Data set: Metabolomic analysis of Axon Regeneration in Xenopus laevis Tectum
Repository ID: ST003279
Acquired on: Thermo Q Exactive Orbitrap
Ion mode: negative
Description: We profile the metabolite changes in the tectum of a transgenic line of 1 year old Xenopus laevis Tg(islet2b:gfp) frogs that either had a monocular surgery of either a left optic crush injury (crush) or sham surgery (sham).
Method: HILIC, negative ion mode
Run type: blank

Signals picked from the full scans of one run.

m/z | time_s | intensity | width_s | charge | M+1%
178.9036 | 34 | 3.3e3 | 18 | - | -
171.8703 | 34 | 3.3e3 | 15 | - | -
249.0993 | 34 | 2.9e3 | 31 | - | -
154.9228 | 34 | 2.6e3 | 23 | - | -
219.0903 | 34 | 2.5e3 | 34 | - | -
236.0806 | 34 | 2.5e3 | 29 | - | -
498.7843 | 34 | 2.3e3 | 14 | - | -
350.0080 | 34 | 2.3e3 | 21 | - | -
328.8272 | 34 | 2.3e3 | 29 | - | -
102.9008 | 34 | 2.2e3 | 23 | - | -
131.0353 | 34 | 1.9e3 | 13 | - | -
134.8709 | 34 | 1.5e3 | 17 | - | -
333.9947 | 34 | 1.5e3 | 17 | - | -
789.5370 | 34 | 1.5e3 | 23 | - | -
317.8014 | 34 | 1.4e3 | 18 | - | -
112.9970 | 34 | 1.1e3 | 21 | - | -
159.8592 | 34 | 8.7e2 | 21 | - | -
132.8694 | 36 | 1.9e4 | 21 | - | -
244.8067 | 36 | 1.8e4 | 33 | - | -
248.9605 | 36 | 1.8e4 | 15 | - | -
230.7661 | 36 | 1.7e4 | 23 | - | -
189.9310 | 36 | 1.6e4 | 15 | - | -
182.8960 | 36 | 1.4e4 | 15 | - | -
258.9160 | 36 | 1.3e4 | 17 | - | -
316.9480 | 36 | 1.1e4 | 12 | - | -
136.9088 | 36 | 1.1e4 | 12 | - | -
126.8799 | 36 | 1.0e4 | 15 | - | -
336.8590 | 36 | 8.6e3 | 18 | - | -
179.9021 | 36 | 8.3e3 | 15 | - | -
214.8796 | 36 | 8.1e3 | 17 | - | -
326.8300 | 36 | 7.9e3 | 20 | - | -
188.9325 | 36 | 7.6e3 | 18 | - | -
112.9865 | 36 | 7.5e3 | 18 | - | -
128.8771 | 36 | 7.4e3 | 14 | - | -
235.9259 | 36 | 7.3e3 | 32 | - | -
253.7726 | 36 | 4.7e3 | 24 | - | -
197.8893 | 36 | 4.6e3 | 19 | - | -
332.9222 | 36 | 4.6e3 | 12 | - | -
207.9181 | 36 | 3.7e3 | 17 | - | -
168.8747 | 36 | 3.5e3 | 17 | - | -
306.7724 | 36 | 3.4e3 | 21 | - | -
181.8993 | 36 | 3.4e3 | 21 | - | -
215.8681 | 36 | 3.3e3 | 18 | - | -
308.7696 | 36 | 3.2e3 | 23 | - | -
335.8622 | 36 | 3.2e3 | 25 | - | -
318.7982 | 36 | 2.8e3 | 21 | - | -
326.9035 | 36 | 2.6e3 | 27 | - | -
250.8842 | 36 | 2.5e3 | 21 | - | -
110.9326 | 36 | 2.5e3 | 21 | - | -
338.8592 | 36 | 2.4e3 | 14 | - | -
257.9191 | 36 | 2.3e3 | 27 | - | -
315.8044 | 36 | 2.1e3 | 27 | - | -
376.8126 | 36 | 2.0e3 | 27 | - | -
482.7892 | 36 | 1.8e3 | 20 | - | -
135.9118 | 36 | 1.6e3 | 22 | - | -
187.8389 | 36 | 1.6e3 | 25 | - | -
335.9923 | 36 | 1.6e3 | 19 | - | -
135.0748 | 36 | 1.4e3 | 23 | - | -
87.7279 | 36 | 1.4e3 | 27 | - | -
310.7667 | 36 | 1.4e3 | 24 | - | -
141.8942 | 36 | 1.3e3 | 25 | - | -
134.8614 | 37 | 2.1e4 | 11 | - | -
176.8166 | 37 | 1.9e4 | 33 | - | -
125.8991 | 37 | 1.8e4 | 19 | - | -
309.9585 | 37 | 1.8e4 | 19 | 1 | 11
173.0843 | 37 | 1.7e4 | 15 | - | -
125.8980 | 37 | 1.1e4 | 17 | - | -
129.9748 | 37 | 8.7e3 | 15 | - | -
196.9465 | 37 | 7.2e3 | 12 | - | -
152.9245 | 37 | 6.7e3 | 27 | - | -
180.8129 | 37 | 6.1e3 | 17 | - | -
127.8963 | 37 | 6.1e3 | 19 | - | -
258.0466 | 37 | 5.9e3 | 17 | - | -
84.9499 | 37 | 5.5e3 | 17 | - | -
264.9346 | 37 | 5.4e3 | 12 | - | -
135.0190 | 37 | 4.7e3 | 19 | - | -
108.9345 | 37 | 4.5e3 | 32 | - | -
246.1247 | 37 | 4.4e3 | 17 | - | -
384.9356 | 37 | 4.0e3 | 15 | - | -
92.9268 | 37 | 3.9e3 | 19 | - | -
169.8344 | 37 | 3.7e3 | 39 | - | -
100.9027 | 37 | 3.6e3 | 25 | - | -
170.9435 | 37 | 3.6e3 | 12 | - | -
325.8332 | 37 | 2.9e3 | 17 | - | -
165.9022 | 37 | 2.9e3 | 35 | - | -
225.8970 | 37 | 2.8e3 | 21 | - | -
105.0181 | 37 | 2.7e3 | 23 | - | -
134.8477 | 37 | 2.7e3 | 22 | - | -
116.9274 | 37 | 2.7e3 | 15 | - | -
240.8552 | 37 | 2.5e3 | 11 | - | -
238.9315 | 37 | 2.5e3 | 17 | - | -
75.0074 | 37 | 2.4e3 | 18 | - | -
160.8377 | 37 | 2.4e3 | 31 | - | -
221.7945 | 37 | 2.4e3 | 19 | - | -
352.8539 | 37 | 2.3e3 | 23 | - | -
216.8767 | 37 | 2.2e3 | 21 | - | -
119.9459 | 37 | 2.0e3 | 13 | - | -
98.9478 | 37 | 1.8e3 | 22 | - | -
245.9472 | 37 | 1.6e3 | 13 | - | -
182.8993 | 37 | 1.6e3 | 29 | - | -
267.9530 | 37 | 1.6e3 | 21 | - | -
520.9105 | 37 | 1.5e3 | 31 | - | -
174.9553 | 37 | 1.3e3 | 29 | - | -
211.8305 | 37 | 9.3e2 | 21 | - | -
307.8561 | 37 | 9.3e2 | 13 | - | -
296.7438 | 37 | 9.2e2 | 15 | - | -
132.8643 | 39 | 1.8e4 | 20 | - | -
134.8673 | 39 | 1.7e4 | 17 | - | -
134.8681 | 39 | 1.3e4 | 13 | - | -
172.0911 | 39 | 1.0e4 | 17 | - | -
156.0558 | 39 | 1.0e4 | 14 | - | -
132.8701 | 39 | 9.3e3 | 21 | - | -
186.0013 | 39 | 6.2e3 | 23 | - | -
316.8011 | 39 | 5.0e3 | 19 | - | -
134.8487 | 39 | 3.8e3 | 13 | - | -
132.8258 | 39 | 3.8e3 | 21 | - | -
134.8225 | 39 | 3.6e3 | 13 | - | -
132.8517 | 39 | 3.6e3 | 15 | - | -
146.9073 | 39 | 3.4e3 | 14 | - | -
134.8692 | 39 | 3.4e3 | 19 | - | -
167.0046 | 39 | 3.2e3 | 41 | - | -
172.0936 | 39 | 3.0e3 | 15 | - | -
134.8807 | 39 | 2.6e3 | 20 | - | -
191.9284 | 39 | 2.5e3 | 35 | - | -
172.0270 | 39 | 2.4e3 | 21 | - | -
348.0103 | 39 | 2.2e3 | 21 | - | -
223.7918 | 39 | 2.2e3 | 17 | - | -
190.8579 | 39 | 1.9e3 | 37 | - | -
321.9765 | 39 | 1.7e3 | 17 | - | -
337.0814 | 39 | 1.7e3 | 54 | - | -
395.1759 | 39 | 1.6e3 | 21 | - | -
144.0557 | 39 | 1.6e3 | 9 | - | -
206.7886 | 39 | 1.5e3 | 33 | - | -
254.0122 | 39 | 1.4e3 | 53 | - | -
163.9073 | 39 | 1.3e3 | 42 | - | -
148.9056 | 39 | 1.3e3 | 35 | - | -
211.0584 | 39 | 1.1e3 | 35 | - | -
529.6428 | 39 | 1.1e3 | 41 | - | -
233.8274 | 42 | 3.9e3 | 23 | - | -
310.7335 | 44 | 2.1e4 | 9 | - | -
246.8050 | 44 | 1.6e4 | 35 | - | -
248.8025 | 44 | 5.8e3 | 24 | - | -
222.8036 | 44 | 4.5e3 | 43 | - | -
231.8291 | 44 | 3.8e3 | 24 | - | -
160.8683 | 44 | 3.5e3 | 23 | - | -
212.8343 | 44 | 2.9e3 | 21 | - | -
318.7243 | 44 | 2.3e3 | 17 | - | -
214.8325 | 44 | 1.7e3 | 37 | - | -
198.8079 | 48 | 2.1e4 | 8 | - | -
512.3285 | 48 | 1.5e4 | 18 | - | -
353.2125 | 48 | 1.1e4 | 21 | 1 | 26
197.8025 | 48 | 7.2e3 | 13 | - | -
220.8139 | 48 | 7.1e3 | 15 | - | -
459.2911 | 48 | 4.5e3 | 21 | - | -
243.7552 | 48 | 3.5e3 | 16 | - | -
197.8013 | 48 | 2.5e3 | 14 | - | -
208.0591 | 48 | 1.8e3 | 23 | - | -
515.3531 | 48 | 1.6e3 | 14 | - | -
177.8441 | 50 | 1.3e3 | 17 | - | -
267.7483 | 53 | 7.8e3 | 33 | - | -
229.7908 | 53 | 7.2e3 | 14 | - | -
255.7706 | 53 | 4.6e3 | 35 | - | -
269.7463 | 53 | 4.1e3 | 37 | - | -
265.7501 | 53 | 3.6e3 | 35 | - | -
313.7366 | 53 | 2.8e3 | 11 | - | -
222.7973 | 53 | 2.1e3 | 43 | - | -
271.7437 | 53 | 1.9e3 | 23 | - | -
584.4437 | 53 | 1.5e3 | 14 | - | -
198.8079 | 55 | 2.1e4 | 8 | - | -
200.8050 | 55 | 1.1e4 | 12 | - | -
218.8168 | 55 | 7.5e3 | 15 | - | -
197.8122 | 55 | 4.9e3 | 29 | - | -
241.7578 | 55 | 4.5e3 | 15 | - | -
375.2100 | 55 | 3.7e3 | 30 | - | -
239.7602 | 55 | 3.1e3 | 23 | - | -
224.8266 | 55 | 2.8e3 | 18 | - | -
464.0981 | 55 | 2.6e3 | 26 | 1 | 35
195.8156 | 55 | 2.4e3 | 12 | - | -
309.0666 | 55 | 1.4e3 | 16 | - | -
197.7335 | 55 | 1.1e3 | 16 | - | -
195.7370 | 55 | 1.0e3 | 10 | - | -
252.0143 | 55 | 9.4e2 | 16 | - | -
317.7319 | 55 | 7.3e2 | 16 | - | -
93.0067 | 57 | 1.6e4 | 12 | - | -
166.8324 | 57 | 1.3e4 | 10 | - | -
161.8417 | 57 | 1.1e4 | 10 | - | -
191.8546 | 57 | 9.6e3 | 10 | - | -
173.0844 | 57 | 9.2e3 | 14 | - | -
197.8024 | 57 | 7.5e3 | 17 | - | -
226.8013 | 57 | 4.7e3 | 8 | - | -
257.7682 | 57 | 2.7e3 | 14 | - | -
162.8418 | 57 | 2.1e3 | 16 | - | -
88.0028 | 57 | 1.5e3 | 21 | - | -
189.9311 | 59 | 2.1e4 | 7 | - | -
128.9586 | 59 | 1.6e4 | 12 | - | -
336.8593 | 59 | 1.4e4 | 10 | - | -
182.8962 | 59 | 1.4e4 | 17 | - | -
126.8800 | 59 | 1.2e4 | 10 | - | -
258.9161 | 59 | 1.2e4 | 23 | - | -
326.8304 | 59 | 9.6e3 | 14 | - | -
179.9022 | 59 | 7.5e3 | 14 | - | -
188.9327 | 59 | 7.1e3 | 19 | - | -
128.8771 | 59 | 6.8e3 | 7 | - | -
129.9748 | 59 | 6.3e3 | 22 | - | -
236.7588 | 59 | 6.2e3 | 18 | - | -
248.8872 | 59 | 5.6e3 | 10 | - | -
145.9409 | 59 | 5.2e3 | 16 | - | -
316.8014 | 59 | 4.8e3 | 19 | - | -
264.9348 | 59 | 4.7e3 | 16 | - | -
174.8643 | 59 | 4.3e3 | 19 | - | -
156.0558 | 59 | 4.2e3 | 17 | - | -
159.8779 | 59 | 3.7e3 | 10 | - | -
325.8336 | 59 | 3.7e3 | 14 | - | -
181.8994 | 59 | 3.5e3 | 14 | - | -
138.9059 | 59 | 3.4e3 | 14 | - | -
207.9183 | 59 | 3.2e3 | 19 | - | -
161.8750 | 59 | 2.7e3 | 23 | - | -
386.8419 | 59 | 2.6e3 | 14 | - | -
257.9193 | 59 | 2.2e3 | 14 | - | -
238.9317 | 59 | 2.1e3 | 16 | - | -
199.8866 | 59 | 2.0e3 | 14 | - | -
157.8622 | 59 | 1.9e3 | 18 | - | -
150.0023 | 59 | 1.7e3 | 20 | - | -
245.9476 | 59 | 1.6e3 | 14 | - | -
134.8477 | 59 | 1.4e3 | 16 | - | -
238.7566 | 59 | 1.4e3 | 25 | - | -
87.7227 | 59 | 1.2e3 | 32 | - | -
158.9776 | 59 | 7.2e2 | 18 | - | -
512.2953 | 61 | 1.5e3 | 43 | - | -
272.0359 | 61 | 1.2e3 | 12 | - | -
87.7271 | 61 | 1.1e3 | 48 | - | -
107.9927 | 62 | 2.0e4 | 18 | - | -
196.9465 | 62 | 6.4e3 | 23 | - | -
318.7984 | 62 | 3.0e3 | 21 | - | -
191.9285 | 62 | 2.8e3 | 16 | - | -
118.9297 | 62 | 2.1e3 | 17 | - | -
498.7846 | 62 | 1.5e3 | 16 | - | -
98.9479 | 62 | 1.1e3 | 20 | - | -
789.5062 | 62 | 9.1e2 | 36 | - | -
68.9944 | 64 | 1.7e4 | 21 | - | -
172.0916 | 64 | 7.2e3 | 12 | - | -
112.9960 | 64 | 1.1e3 | 47 | - | -
148.9516 | 67 | 1.0e4 | 17 | - | -
102.9557 | 69 | 1.3e4 | 13 | - | -
104.9527 | 69 | 4.3e3 | 28 | - | -
118.0138 | 69 | 3.5e3 | 16 | - | -
197.9628 | 69 | 1.2e3 | 26 | - | -
312.1723 | 69 | 1.1e3 | 20 | - | -
135.9700 | 72 | 1.7e4 | 7 | - | -
195.8053 | 72 | 9.8e3 | 12 | - | -
135.0190 | 72 | 5.5e3 | 9 | - | -
195.8037 | 72 | 3.1e3 | 12 | - | -
137.0080 | 72 | 2.7e3 | 9 | - | -
173.0938 | 72 | 2.4e3 | 22 | - | -
208.0585 | 72 | 2.2e3 | 54 | - | -
460.2942 | 72 | 1.9e3 | 18 | - | -
596.3290 | 72 | 1.8e3 | 13 | - | -
132.0193 | 72 | 1.7e3 | 18 | - | -
179.8411 | 72 | 1.7e3 | 38 | - | -
88.9868 | 72 | 1.4e3 | 20 | - | -
90.0085 | 72 | 1.3e3 | 17 | - | -
87.7247 | 72 | 1.2e3 | 11 | - | -
220.0996 | 72 | 1.2e3 | 20 | - | -
112.9900 | 72 | 1.1e3 | 11 | - | -
218.9859 | 72 | 8.2e2 | 16 | - | -
206.0125 | 74 | 2.1e4 | 15 | 1 | 7
257.8194 | 74 | 1.8e4 | 7 | - | -
209.8334 | 74 | 1.8e4 | 7 | - | -
118.0036 | 74 | 1.4e4 | 7 | - | -
224.8033 | 74 | 1.4e4 | 7 | - | -
190.0036 | 74 | 1.3e4 | 7 | - | -
163.8387 | 74 | 1.1e4 | 7 | - | -
220.8140 | 74 | 1.1e4 | 7 | - | -
241.7578 | 74 | 9.5e3 | 7 | - | -
353.2125 | 74 | 7.8e3 | 7 | - | -
156.0558 | 74 | 7.5e3 | 16 | - | -
259.8165 | 74 | 7.5e3 | 9 | - | -
300.0968 | 74 | 6.7e3 | 7 | - | -
226.8012 | 74 | 6.6e3 | 7 | - | -
243.7552 | 74 | 5.7e3 | 7 | - | -
173.1175 | 74 | 5.7e3 | 9 | - | -
239.7602 | 74 | 5.6e3 | 7 | - | -
439.6847 | 74 | 5.4e3 | 7 | - | -
441.6816 | 74 | 5.2e3 | 7 | - | -
191.8599 | 74 | 4.5e3 | 11 | - | -
443.6787 | 74 | 4.1e3 | 9 | - | -
203.8440 | 74 | 4.1e3 | 7 | - | -
459.2912 | 74 | 3.8e3 | 7 | - | -
162.8355 | 74 | 3.3e3 | 14 | - | -
231.0709 | 74 | 3.2e3 | 7 | - | -
437.6879 | 74 | 3.1e3 | 6 | - | -
211.8306 | 74 | 2.5e3 | 13 | - | -
413.6503 | 74 | 2.5e3 | 11 | - | -
347.2172 | 74 | 2.3e3 | 18 | - | -
125.8720 | 74 | 1.9e3 | 26 | - | -
355.2296 | 74 | 1.8e3 | 40 | - | -
112.9882 | 74 | 1.6e3 | 23 | - | -
419.0845 | 74 | 1.6e3 | 20 | - | -
332.1232 | 74 | 1.5e3 | 32 | - | -
636.3697 | 74 | 1.3e3 | 18 | - | -
87.7308 | 74 | 1.2e3 | 13 | - | -
131.0344 | 74 | 1.1e3 | 14 | - | -
172.0733 | 74 | 1.1e3 | 15 | - | -
291.2000 | 74 | 9.6e2 | 11 | - | -
220.0282 | 74 | 7.2e2 | 8 | - | -
195.8391 | 76 | 8.7e2 | 11 | - | -
148.9516 | 78 | 1.7e4 | 18 | - | -
144.9225 | 78 | 4.5e3 | 31 | - | -
99.9246 | 78 | 1.6e3 | 22 | - | -
112.9865 | 80 | 6.6e3 | 15 | - | -
340.2034 | 80 | 7.9e2 | 17 | - | -
159.8687 | 82 | 2.2e4 | 10 | - | -
196.8109 | 82 | 1.9e4 | 8 | - | -
224.8034 | 82 | 1.5e4 | 8 | - | -
172.0912 | 82 | 1.2e4 | 14 | - | -
346.2141 | 82 | 1.2e4 | 8 | 1 | 26
218.8170 | 82 | 1.2e4 | 8 | - | -
177.8649 | 82 | 1.1e4 | 17 | - | -
298.9433 | 82 | 9.6e3 | 10 | - | -
179.8616 | 82 | 7.3e3 | 15 | - | -
595.3260 | 82 | 6.6e3 | 17 | - | -
224.8267 | 82 | 5.5e3 | 8 | - | -
201.1223 | 82 | 4.7e3 | 10 | - | -
222.8112 | 82 | 3.7e3 | 10 | - | -
392.1927 | 82 | 3.7e3 | 8 | - | -
222.8296 | 82 | 3.7e3 | 10 | - | -
187.8937 | 82 | 3.4e3 | 17 | - | -
279.0560 | 82 | 2.8e3 | 26 | - | -
140.0044 | 82 | 2.5e3 | 10 | - | -
226.8237 | 82 | 1.8e3 | 14 | - | -
529.6428 | 82 | 1.4e3 | 6 | - | -
162.9022 | 82 | 1.4e3 | 12 | - | -
208.8368 | 82 | 1.2e3 | 19 | - | -
158.8460 | 85 | 2.0e4 | 8 | - | -
307.9611 | 85 | 1.7e4 | 8 | - | -
135.9700 | 85 | 1.7e4 | 18 | - | -
214.8798 | 85 | 1.6e4 | 8 | - | -
191.8547 | 85 | 1.5e4 | 8 | - | -
178.8149 | 85 | 1.5e4 | 16 | - | -
176.8167 | 85 | 1.1e4 | 16 | - | -
345.1837 | 85 | 9.8e3 | 10 | - | -
185.8652 | 85 | 9.7e3 | 14 | - | -
256.0497 | 85 | 7.6e3 | 8 | - | -
125.8981 | 85 | 6.4e3 | 20 | - | -
179.9022 | 85 | 5.9e3 | 14 | - | -
316.9482 | 85 | 5.5e3 | 14 | - | -
216.8768 | 85 | 5.5e3 | 11 | - | -
141.8672 | 85 | 4.7e3 | 14 | - | -
249.0995 | 85 | 3.6e3 | 18 | - | -
258.0468 | 85 | 3.2e3 | 18 | - | -
131.0351 | 85 | 1.9e3 | 23 | - | -
315.1161 | 85 | 1.2e3 | 14 | - | -
132.8834 | 85 | 9.5e2 | 10 | - | -
189.9311 | 86 | 2.0e4 | 9 | - | -
102.9557 | 86 | 1.5e4 | 8 | - | -
232.7638 | 86 | 1.5e4 | 9 | - | -
82.9529 | 86 | 1.4e4 | 10 | - | -
230.7663 | 86 | 1.3e4 | 14 | - | -
182.8962 | 86 | 1.3e4 | 12 | - | -
248.9606 | 86 | 1.2e4 | 14 | - | -
336.8594 | 86 | 1.1e4 | 9 | - | -
234.7615 | 86 | 1.0e4 | 9 | - | -
258.9162 | 86 | 9.9e3 | 9 | - | -
196.9466 | 86 | 9.3e3 | 9 | - | -
192.9285 | 86 | 8.8e3 | 9 | - | -
129.9749 | 86 | 8.3e3 | 12 | - | -
188.9327 | 86 | 7.2e3 | 9 | - | -
231.9316 | 86 | 7.2e3 | 12 | - | -
152.9246 | 86 | 6.0e3 | 12 | - | -
326.8304 | 86 | 5.7e3 | 9 | - | -
197.8894 | 86 | 5.4e3 | 9 | - | -
84.9500 | 86 | 5.3e3 | 9 | - | -
91.0258 | 86 | 5.1e3 | 14 | - | -
264.9348 | 86 | 5.0e3 | 12 | - | -
207.9183 | 86 | 4.4e3 | 9 | - | -
108.9345 | 86 | 4.3e3 | 12 | - | -
316.8015 | 86 | 3.7e3 | 12 | - | -
174.8643 | 86 | 3.5e3 | 9 | - | -
154.9228 | 86 | 3.3e3 | 14 | - | -
178.9038 | 86 | 3.1e3 | 11 | - | -
384.9359 | 86 | 2.7e3 | 11 | - | -
308.7698 | 86 | 2.7e3 | 15 | - | -
236.7589 | 86 | 2.5e3 | 12 | - | -
118.9298 | 86 | 2.3e3 | 9 | - | -
146.9651 | 86 | 1.9e3 | 18 | - | -
245.9474 | 86 | 1.6e3 | 18 | - | -
257.7681 | 86 | 1.6e3 | 20 | - | -
110.9327 | 86 | 1.5e3 | 14 | - | -
238.9317 | 86 | 1.4e3 | 10 | - | -
146.9378 | 90 | 1.9e4 | 12 | - | -
126.8800 | 90 | 8.0e3 | 9 | - | -
136.9089 | 90 | 7.6e3 | 16 | - | -
314.7293 | 90 | 5.5e3 | 26 | - | -
128.8772 | 90 | 4.8e3 | 9 | - | -
332.9224 | 90 | 3.7e3 | 14 | - | -
267.7484 | 90 | 3.1e3 | 18 | - | -
132.8708 | 90 | 3.1e3 | 9 | - | -
186.0014 | 90 | 2.7e3 | 11 | - | -
181.8994 | 90 | 2.6e3 | 14 | - | -
255.7708 | 90 | 2.5e3 | 16 | - | -
